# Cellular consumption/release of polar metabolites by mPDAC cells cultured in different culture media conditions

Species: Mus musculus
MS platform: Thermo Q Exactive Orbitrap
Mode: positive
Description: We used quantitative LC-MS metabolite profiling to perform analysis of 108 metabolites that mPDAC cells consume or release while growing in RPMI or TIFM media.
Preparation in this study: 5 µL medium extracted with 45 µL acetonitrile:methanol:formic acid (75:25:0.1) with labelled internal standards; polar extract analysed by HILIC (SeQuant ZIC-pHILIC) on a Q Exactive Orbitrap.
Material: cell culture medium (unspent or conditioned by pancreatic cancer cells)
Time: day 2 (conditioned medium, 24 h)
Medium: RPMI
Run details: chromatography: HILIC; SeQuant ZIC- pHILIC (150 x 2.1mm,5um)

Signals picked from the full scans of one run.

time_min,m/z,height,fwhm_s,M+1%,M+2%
6.34,224.125,1.1e5,12,-,-
6.34,553.936,7.7e4,8,-,-
6.34,340.349,7.0e4,11,-,-
6.34,76.076,6.7e4,13,-,-
6.34,335.089,6.3e4,7,-,-
6.34,163.076,5.4e4,7,-,-
6.34,128.082,4.9e4,7,-,-
6.36,191.104,2.0e5,18,-,-
6.36,361.082,1.4e5,26,-,-
6.36,173.093,8.7e4,10,-,-
6.36,183.161,7.6e4,12,-,-
6.36,297.218,6.0e4,5,-,-
6.38,136.043,1.6e5,24,-,-
6.38,162.105,1.5e5,15,-,-
6.38,102.128,8.5e4,11,-,-
6.38,168.077,7.9e4,11,-,-
6.38,141.079,6.7e4,7,-,-
6.38,162.097,6.5e4,7,-,-
6.38,136.062,6.1e4,5,-,-
6.40,148.994,8.7e4,10,-,-
6.40,250.988,7.1e4,12,-,-
6.42,213.154,2.9e5,16,-,-
6.42,356.372,7.7e4,14,-,-
6.42,192.945,6.4e4,10,-,-
6.42,219.134,6.3e4,7,-,-
6.42,403.916,6.2e4,8,-,-
6.42,82.048,6.1e4,12,-,-
6.42,232.191,5.8e4,7,-,-
6.44,259.191,9.4e4,31,-,-
6.44,326.197,5.7e4,8,-,-
6.44,271.425,4.3e4,7,-,-
6.46,166.090,3.0e5,17,-,-
6.46,278.212,6.1e4,5,-,-
6.46,89.079,6.1e4,11,-,-
6.46,125.091,5.9e4,7,-,-
6.46,142.117,5.7e4,12,-,-
6.48,135.067,6.2e5,17,-,-
6.48,162.076,5.2e5,13,-,-
6.48,229.200,1.5e5,54,-,-
6.48,200.184,1.0e5,15,-,-
